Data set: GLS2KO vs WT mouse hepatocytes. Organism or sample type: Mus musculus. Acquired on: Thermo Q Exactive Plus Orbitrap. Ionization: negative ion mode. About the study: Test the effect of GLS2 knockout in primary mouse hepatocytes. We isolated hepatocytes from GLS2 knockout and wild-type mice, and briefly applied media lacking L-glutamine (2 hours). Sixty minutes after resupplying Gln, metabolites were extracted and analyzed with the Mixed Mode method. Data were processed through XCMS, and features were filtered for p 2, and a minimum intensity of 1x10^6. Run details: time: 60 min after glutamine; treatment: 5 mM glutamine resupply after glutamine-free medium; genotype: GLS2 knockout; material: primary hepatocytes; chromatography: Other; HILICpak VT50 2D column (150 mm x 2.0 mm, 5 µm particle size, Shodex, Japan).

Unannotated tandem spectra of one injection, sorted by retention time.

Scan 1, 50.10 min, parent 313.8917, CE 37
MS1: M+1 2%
strong (>30%): 126.9053
medium (5-30%): 98.9492

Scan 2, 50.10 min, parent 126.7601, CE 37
strong (>30%): 126.9053

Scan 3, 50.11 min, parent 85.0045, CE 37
strong (>30%): 85.0046
medium (5-30%): 71.6409 81.1319

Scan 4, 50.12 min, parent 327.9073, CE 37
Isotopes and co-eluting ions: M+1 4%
strong (>30%): 126.9052

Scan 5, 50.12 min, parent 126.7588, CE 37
strong (>30%): 126.9051

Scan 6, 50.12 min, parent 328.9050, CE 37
strong (>30%): 126.9053

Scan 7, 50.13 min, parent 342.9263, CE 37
strong (>30%): 126.9051

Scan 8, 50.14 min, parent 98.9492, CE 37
strong (>30%): 98.9493
weak (<5%): 82.9543

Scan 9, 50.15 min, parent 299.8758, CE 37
strong (>30%): 126.9054
medium (5-30%): 98.9493 254.8185

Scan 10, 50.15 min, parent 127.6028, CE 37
strong (>30%): 62.0733 101.9162

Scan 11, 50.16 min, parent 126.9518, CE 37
strong (>30%): 126.9052

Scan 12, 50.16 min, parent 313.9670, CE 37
strong (>30%): 126.9053
medium (5-30%): 98.9493

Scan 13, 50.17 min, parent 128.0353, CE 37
strong (>30%): 128.0356
medium (5-30%): 60.2652 72.3934 72.3970 91.4589 121.8564

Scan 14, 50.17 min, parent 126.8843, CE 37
strong (>30%): 126.9053
weak (<5%): 127.0489

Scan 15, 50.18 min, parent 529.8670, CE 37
strong (>30%): 126.9053
medium (5-30%): 56.7989 68.6434 71.5335 187.6245 200.2447 252.9224

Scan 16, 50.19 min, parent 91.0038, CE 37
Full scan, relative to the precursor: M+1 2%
strong (>30%): 58.6457 70.6551 71.1731 71.1769 77.6838

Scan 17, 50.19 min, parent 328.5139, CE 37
strong (>30%): 126.9053

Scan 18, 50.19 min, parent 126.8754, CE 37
strong (>30%): 126.9053
weak (<5%): 127.0483

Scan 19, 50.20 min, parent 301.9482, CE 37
strong (>30%): 126.9053
medium (5-30%): 100.9463
weak (<5%): 102.0563

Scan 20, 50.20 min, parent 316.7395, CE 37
strong (>30%): 316.7406
medium (5-30%): 126.9053
weak (<5%): 100.9467 155.8345 166.2171 178.2145 315.0582

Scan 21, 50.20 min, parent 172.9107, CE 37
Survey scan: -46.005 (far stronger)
strong (>30%): 55.5800 58.6193 66.3397 68.9962 86.1860 97.8945 135.9162 154.7388

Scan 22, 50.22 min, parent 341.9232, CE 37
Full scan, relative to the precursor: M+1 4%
strong (>30%): 126.9053

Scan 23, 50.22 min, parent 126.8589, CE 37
strong (>30%): 126.9053
weak (<5%): 127.0493

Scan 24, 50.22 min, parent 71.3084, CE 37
strong (>30%): 51.8642 53.7569 57.7991 58.2255 68.2789

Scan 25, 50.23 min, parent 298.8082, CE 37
strong (>30%): 126.9047 271.1935
medium (5-30%): 55.7448 73.7217 79.5573 171.9810

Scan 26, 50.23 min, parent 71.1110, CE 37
strong (>30%): 52.0799 53.8134 56.5132 57.9203 59.7656 61.6844 62.3207 62.5248 64.3864 64.4699 67.1589 69.1657 69.2436 69.2664

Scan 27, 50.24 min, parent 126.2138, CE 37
strong (>30%): 85.4415 106.1385 126.2101
medium (5-30%): 57.2620 67.6000

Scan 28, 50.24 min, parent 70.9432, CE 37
strong (>30%): 67.0388

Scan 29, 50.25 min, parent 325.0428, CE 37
strong (>30%): 78.2466 85.3585 87.0266 99.0441 314.3374

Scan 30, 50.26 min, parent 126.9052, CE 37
strong (>30%): 126.9053
